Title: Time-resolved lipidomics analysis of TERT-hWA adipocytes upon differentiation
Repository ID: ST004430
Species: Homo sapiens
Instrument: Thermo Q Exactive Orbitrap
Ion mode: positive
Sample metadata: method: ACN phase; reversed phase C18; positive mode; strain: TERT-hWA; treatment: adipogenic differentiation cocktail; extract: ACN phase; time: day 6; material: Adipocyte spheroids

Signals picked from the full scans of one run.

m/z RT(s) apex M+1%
637.8547 1960 1.0e5 -
1079.7719 1960 8.6e4 -
1058.7758 1960 8.4e4 -
315.0843 1960 7.1e4 -
808.3251 1960 6.9e4 113
672.8534 1960 6.9e4 -
399.1784 1960 5.9e4 -
276.1919 1963 1.2e5 -
1011.7845 1963 1.0e5 -
990.7894 1963 9.4e4 -
252.1445 1963 8.8e4 -
781.8163 1963 4.8e4 -
883.7973 1963 4.4e4 -
343.1158 1963 3.9e4 -
252.1600 1968 3.4e4 -
285.0489 1968 3.3e4 -
918.7852 1968 2.3e4 -
724.7955 1968 2.0e4 -
646.8329 1971 5.1e4 -
714.8205 1971 4.3e4 -
308.8907 1971 3.5e4 -
782.8090 1971 3.4e4 -
850.7970 1971 3.2e4 -
442.8705 1974 9.0e4 -
306.8952 1974 8.9e4 -
510.8581 1974 7.8e4 -
374.8828 1974 7.2e4 -
578.8456 1974 6.3e4 -
512.8533 1974 3.5e4 -
444.8657 1974 3.3e4 -
376.8782 1974 2.5e4 -
792.7824 1974 2.3e4 -
580.8410 1974 2.2e4 -
477.9094 1974 1.8e4 -
834.7660 1974 1.7e4 -
516.8150 1976 2.9e4 -
588.8205 1976 2.9e4 -
686.8268 1976 2.5e4 -
303.8979 1976 2.3e4 -
698.7941 1976 2.1e4 -
439.8732 1976 2.1e4 -
766.7798 1976 2.1e4 -
822.8001 1976 2.0e4 -
652.7898 1976 1.8e4 -
644.8337 1976 1.8e4 -
890.7876 1976 1.7e4 -
764.8347 1976 1.7e4 -
712.8214 1976 1.5e4 -
410.9172 1976 1.1e4 -
714.7789 1979 3.6e4 -
550.8524 1979 3.6e4 -
562.8188 1979 3.5e4 -
618.8396 1979 3.3e4 -
448.8273 1979 3.1e4 -
628.8602 1979 3.0e4 -
630.8062 1979 2.9e4 -
266.1016 1979 2.7e4 -
782.7656 1979 2.6e4 -
850.7530 1979 2.5e4 -
696.8471 1979 2.4e4 -
584.8028 1979 2.4e4 -
918.7392 1979 2.3e4 -
754.8138 1979 2.1e4 -
371.8857 1979 1.4e4 -
496.8280 1979 1.4e4 -
466.8793 1979 1.4e4 -
341.9339 1979 1.4e4 -
273.9459 1979 1.3e4 -
564.8166 1979 1.2e4 -
453.8622 1979 1.1e4 -
594.7780 1979 1.0e4 -
510.8162 1982 8.4e4 -
578.8042 1982 5.6e4 -
646.7919 1982 4.7e4 -
482.8653 1982 4.1e4 -
316.8700 1982 3.5e4 -
380.8395 1982 2.8e4 -
312.8520 1982 2.5e4 -
652.7492 1982 2.0e4 -
576.8462 1982 2.0e4 -
770.7928 1982 1.7e4 -
704.7486 1982 1.3e4 -
302.8918 1982 1.2e4 -
450.8235 1982 1.2e4 -
314.8474 1982 1.2e4 -
414.8778 1985 4.7e4 -
584.7615 1985 2.0e4 -
458.8021 1985 2.0e4 -
526.7900 1985 1.5e4 -
760.7701 1985 1.5e4 -
720.7369 1985 1.4e4 -
692.7821 1985 1.4e4 -
636.7628 1985 1.3e4 -
838.7798 1985 1.3e4 -
377.8417 1985 1.3e4 -
608.8121 1985 8.6e3 -
346.8895 1987 5.7e4 -
420.8340 1987 2.7e4 -
390.8142 1987 1.8e4 -
568.7756 1987 1.6e4 -
454.7839 1987 1.4e4 -
650.7907 1987 1.3e4 -
404.8486 1987 1.2e4 -
656.7478 1987 1.1e4 -
522.7719 1987 1.1e4 -
472.8366 1987 1.1e4 -
309.8547 1987 1.1e4 -
574.7321 1987 1.1e4 -
330.9038 1987 9.1e3 -
442.7775 1987 8.4e3 -
606.8669 1987 8.2e3 -
278.9016 1990 6.4e4 13
352.8459 1990 4.1e4 -
376.8356 1990 1.0e4 -
538.8791 1990 1.0e4 -
844.7353 1990 8.4e3 -
270.9717 1993 2.7e4 -
386.7960 1993 1.7e4 -
776.7496 1993 1.2e4 -
285.8911 1993 1.2e4 -
612.8231 1993 1.1e4 -
688.6828 1995 1.0e4 -
354.8430 1995 8.3e3 -
257.1749 1995 8.2e3 -
594.7159 1995 7.9e3 -
330.8636 1998 3.3e4 -
402.9034 1998 2.0e4 -
476.8478 1998 1.5e4 -
408.8603 1998 1.0e4 -
398.8133 1998 9.5e3 -
351.8550 1998 9.2e3 -
283.8673 1998 9.2e3 -
470.8916 2001 1.5e4 -
258.9301 2001 1.3e4 -
646.7301 2001 1.3e4 -
544.8344 2001 1.2e4 -
404.8080 2001 1.1e4 -
280.8988 2001 1.1e4 -
251.9407 2001 9.9e3 -
334.9156 2004 1.4e4 -
472.7953 2004 1.3e4 -
442.8837 2004 9.1e3 -
376.2705 2004 8.7e3 -
482.8037 2006 1.0e4 -
568.7145 2006 9.4e3 -
298.1867 2006 7.7e3 -
726.6313 2009 1.2e4 -
311.2219 2009 9.6e3 -
274.2383 2012 1.0e4 -
428.7974 2012 9.8e3 -
418.2450 2012 9.1e3 -
381.8993 2012 8.7e3 -
386.2545 2012 7.1e3 -
324.2033 2015 8.1e3 -
376.8213 2017 1.1e4 -
402.2499 2017 9.3e3 -
374.2187 2017 8.4e3 -
525.8648 2020 1.7e4 -
292.9428 2020 1.4e4 -
265.1805 2020 8.0e3 -
540.7346 2023 3.1e4 -
566.7708 2023 1.6e4 -
634.7585 2023 1.3e4 -
315.9087 2023 1.2e4 -
358.2232 2023 9.9e3 -
287.8615 2023 8.8e3 -
316.0028 2023 8.2e3 -
660.6847 2025 1.3e4 -
622.7387 2025 1.3e4 -
704.6489 2025 1.2e4 -
600.6724 2025 1.0e4 -
302.1603 2025 8.8e3 -
416.9075 2028 1.2e4 -
624.7320 2028 1.1e4 -
696.7877 2028 1.0e4 -
338.2182 2028 9.1e3 -
329.8888 2028 8.8e3 -
344.0355 2028 8.5e3 -
409.8495 2028 8.1e3 -
279.0330 2031 1.9e4 -
379.9376 2031 1.6e4 -
428.7786 2031 1.3e4 -
370.8189 2031 1.2e4 -
414.7760 2031 1.0e4 -
380.2652 2031 1.0e4 -
278.1969 2031 9.9e3 -
282.2433 2031 8.6e3 -
310.2018 2034 1.1e4 -
372.2388 2034 1.1e4 -
337.8907 2034 9.5e3 -
341.8619 2034 9.4e3 -
504.7464 2034 9.0e3 -
278.1604 2034 8.5e3 -
311.2218 2034 7.4e3 -
398.8019 2036 3.1e4 -
439.8299 2036 1.4e4 -
360.9063 2036 1.2e4 -
446.7658 2036 1.0e4 -
342.2283 2036 1.0e4 -
389.9466 2036 8.5e3 -
